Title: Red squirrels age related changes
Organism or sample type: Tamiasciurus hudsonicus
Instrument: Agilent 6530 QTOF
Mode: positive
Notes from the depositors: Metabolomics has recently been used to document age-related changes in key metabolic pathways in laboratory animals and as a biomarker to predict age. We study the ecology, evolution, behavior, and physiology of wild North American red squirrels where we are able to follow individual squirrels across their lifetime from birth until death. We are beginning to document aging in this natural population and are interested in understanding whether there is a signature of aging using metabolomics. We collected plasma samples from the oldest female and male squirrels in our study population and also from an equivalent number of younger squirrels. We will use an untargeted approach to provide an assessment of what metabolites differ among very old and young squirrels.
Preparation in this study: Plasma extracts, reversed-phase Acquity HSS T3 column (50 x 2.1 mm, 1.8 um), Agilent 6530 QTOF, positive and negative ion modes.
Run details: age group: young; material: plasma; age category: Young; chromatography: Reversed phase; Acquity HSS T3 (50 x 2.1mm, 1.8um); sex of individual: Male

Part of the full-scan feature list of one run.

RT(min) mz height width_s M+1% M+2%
10.65 151.112 8.1e3 5 13 -
10.65 170.123 4.8e3 5 - -
10.68 126.977 5.7e3 59 - -
10.70 295.152 6.5e3 5 - -
10.71 281.120 9.6e3 6 23 -
10.71 529.079 3.6e3 6 25 -
10.71 257.059 7.5e3 5 32 -
10.71 248.052 4.4e3 5 - -
10.71 475.162 3.9e3 4 24 -
10.71 513.113 3.9e3 5 39 -
10.71 273.168 3.5e3 8 - -
10.75 140.144 3.4e3 5 - -
10.80 569.315 4.2e3 4 38 -
10.81 149.060 4.4e3 5 19 -
10.81 274.200 3.3e3 4 - -
10.83 179.105 1.1e4 5 14 7
10.83 83.050 5.1e3 5 - -
10.83 285.099 4.1e3 4 23 -
10.83 213.112 3.3e3 3 - -
10.84 171.149 5.7e3 5 - -
10.86 283.153 5.7e3 6 - -
10.87 126.977 5.1e3 13 - -
10.87 337.129 4.8e3 5 - -
10.87 315.148 3.4e3 4 - -
10.87 247.097 3.4e3 7 - -
10.91 183.099 4.5e3 7 - -
10.91 251.129 3.3e3 15 - -
10.91 186.146 4.9e3 4 - -
10.92 425.178 3.3e3 5 32 40
10.93 449.143 4.3e3 5 24 -
10.93 143.107 3.9e3 7 - -
10.93 126.094 3.2e3 5 - -
10.94 206.139 1.1e4 7 - -
10.94 271.153 9.6e3 5 - -
10.94 284.058 8.5e3 5 16 24
10.95 189.112 1.9e4 6 12 -
10.95 125.096 1.7e4 5 - -
10.95 134.547 1.0e4 6 - -
10.95 415.165 9.0e3 5 23 -
10.95 227.062 8.2e3 6 - -
10.95 603.269 6.9e3 4 37 12
10.95 97.102 5.6e3 6 11 -
10.95 203.127 5.2e3 6 14 -
10.95 268.088 5.0e3 7 - -
10.95 213.146 5.0e3 6 15 -
10.95 153.091 4.6e3 6 13 -
10.95 283.051 4.1e3 6 - -
10.95 125.542 4.1e3 6 - -
10.95 431.137 3.5e3 4 - -
10.95 245.099 3.5e3 6 - -
10.96 421.181 9.3e3 6 21 -
11.01 377.131 4.8e3 5 20 -
11.01 374.254 5.9e3 5 27 -
11.03 230.049 1.2e4 7 - -
11.03 277.041 7.9e3 7 23 -
11.04 189.023 1.7e4 6 11 -
11.04 357.131 1.7e4 4 22 -
11.04 253.066 7.9e3 8 - -
11.04 386.082 5.2e3 5 32 -
11.04 105.070 5.1e3 7 14 -
11.04 361.075 4.5e3 5 23 -
11.04 248.039 4.2e3 5 - -
11.04 345.111 3.4e3 5 - -
11.05 339.091 2.1e4 6 21 -
11.05 195.040 1.3e4 6 12 -
11.05 115.529 1.0e4 6 - -
11.05 236.016 9.6e3 7 - -
11.05 173.057 5.3e3 8 - -
11.05 170.050 4.1e3 5 22 -
11.05 354.055 3.9e3 5 - -
11.06 235.028 1.0e4 7 - -
11.06 287.050 4.6e3 7 25 71
11.07 239.121 3.3e3 7 - -
11.11 255.122 3.2e3 5 - -
11.12 229.143 6.2e3 6 - -
11.13 269.137 1.6e4 5 14 -
11.13 211.131 8.5e3 4 13 -
11.13 218.139 4.1e3 7 - -
11.14 201.112 8.6e3 7 - -
11.15 247.152 3.7e3 6 - -
11.24 383.170 1.3e4 5 22 -
11.24 187.133 7.6e3 5 14 -
11.24 167.143 5.1e3 5 19 -
11.24 142.563 4.5e3 6 - -
11.24 205.142 3.2e3 5 16 -
11.25 209.097 1.1e4 6 16 -
11.25 237.112 3.6e3 9 - -
11.27 151.051 3.5e3 6 - -
11.27 155.107 6.4e3 8 14 -
11.32 163.039 1.9e4 5 12 -
11.35 379.211 4.9e3 4 29 -
11.35 621.812 3.5e3 5 49 -
11.37 349.064 1.3e4 7 - -
11.37 355.081 1.3e4 7 17 13
11.37 383.169 1.2e4 5 23 -
11.37 390.091 7.8e3 7 21 -
11.37 248.187 4.9e3 5 - -
11.37 231.160 4.7e3 7 15 -
11.37 209.148 4.1e3 3 24 -
11.38 253.142 1.7e4 11 16 -
11.38 333.099 1.4e4 6 16 10
11.38 167.141 5.0e3 6 13 -
11.38 396.055 4.0e3 6 - -
11.38 406.061 3.5e3 6 29 -
11.39 302.197 4.0e3 5 - -
11.45 269.138 5.3e3 8 18 -
11.46 211.127 3.2e3 7 - -
11.47 311.149 3.8e3 6 21 -
11.49 97.969 4.7e3 108 - -
11.50 229.142 6.1e3 6 - -
11.55 143.960 4.1e3 44 - -
11.57 209.117 6.8e3 5 - -
11.57 267.123 6.8e3 6 16 -
11.57 273.160 5.3e3 5 22 -
11.57 157.123 4.3e3 6 18 -
11.58 197.115 5.2e3 6 21 -
11.58 139.112 3.6e3 6 - -
11.62 201.112 5.3e3 6 - -
11.62 223.096 4.5e3 11 - -
11.63 225.111 7.0e3 12 - -
11.65 185.117 6.8e3 14 17 -
11.65 315.196 5.5e3 5 22 -
11.67 791.341 4.1e3 6 84 -
11.70 244.006 4.5e3 6 23 -
11.70 228.034 3.5e3 6 18 -
11.70 275.029 3.2e3 7 - -
11.71 131.049 1.0e4 6 14 -
11.72 149.060 4.9e3 6 - -
11.72 227.126 1.7e4 5 - -
11.72 267.122 1.2e4 5 - -
11.72 97.980 3.9e3 4 - -
11.72 123.116 3.8e3 6 - -
11.73 141.127 6.0e3 5 - -
11.76 383.170 8.4e3 5 21 -
11.76 299.199 3.5e3 5 - -
11.77 533.236 7.0e3 5 26 -
11.77 343.176 5.2e3 4 21 -
11.77 281.189 4.0e3 5 26 -
11.77 295.153 4.2e3 3 - -
11.78 209.117 5.6e3 23 - -
11.80 297.170 3.4e3 6 - -
11.85 223.097 3.6e3 10 - -
11.86 584.543 9.7e3 5 36 -
11.86 584.293 6.7e3 5 96 -
11.86 190.086 3.5e3 6 - -
11.87 191.085 8.3e3 5 - -
11.87 213.067 4.7e3 5 16 -
11.92 183.099 9.6e3 6 12 -
11.92 286.111 5.9e3 6 - -
11.92 143.106 5.8e3 6 - -
11.93 125.096 4.6e3 6 - -
11.98 211.134 3.9e3 7 - -
11.98 225.112 3.2e3 12 - -
12.01 239.163 5.0e3 5 16 -
12.02 297.169 1.2e4 10 22 -
12.02 142.043 3.6e3 8 - -
12.03 245.138 7.6e3 9 18 -
12.04 361.141 5.3e3 5 25 -
12.07 223.094 4.3e3 5 - -
12.08 577.227 4.5e3 5 35 9
12.09 269.137 6.6e3 13 16 -
12.09 429.173 3.4e3 5 28 -
12.10 361.200 3.7e3 3 26 -
12.10 429.177 3.4e3 5 28 -
12.11 143.960 4.4e3 37 - -
12.12 383.170 5.3e3 6 22 -
12.14 509.240 4.0e3 9 29 -
12.22 309.161 3.4e3 4 - -
12.22 308.153 1.8e4 6 22 8
12.27 213.149 7.5e3 5 17 -
12.27 253.142 2.1e4 5 16 -
12.27 451.159 5.4e3 5 22 -
12.29 551.247 1.0e4 5 31 11
12.29 151.076 8.5e3 10 - -
12.29 209.118 7.3e3 8 - -
12.29 317.212 6.8e3 5 25 -
12.29 299.200 4.2e3 4 - -
12.29 295.152 3.2e3 3 - -
12.29 546.291 3.2e3 6 39 -
12.30 493.243 3.5e3 5 40 -
12.31 249.112 1.1e4 4 - -
12.32 227.130 3.7e3 6 - -
12.32 223.095 8.0e3 6 - -
12.32 237.146 3.4e3 6 - -
12.32 183.103 3.2e3 7 - -
12.33 251.142 1.3e4 4 - -
12.39 363.216 4.3e3 6 27 -
12.42 533.236 3.3e3 6 35 -
12.42 376.112 6.7e3 7 24 -
12.43 338.164 5.6e3 7 - -
12.47 195.100 1.4e4 5 10 -
12.47 155.107 9.2e3 6 12 -
12.47 551.246 4.5e3 6 33 -
12.49 308.154 8.8e3 6 25 8
12.49 336.221 6.5e3 5 25 -
12.49 221.116 6.1e3 5 14 -
12.53 537.267 3.5e3 6 35 -
12.53 303.231 3.2e3 4 28 -
12.55 251.134 3.3e3 6 - -
12.57 184.990 4.2e3 73 - -
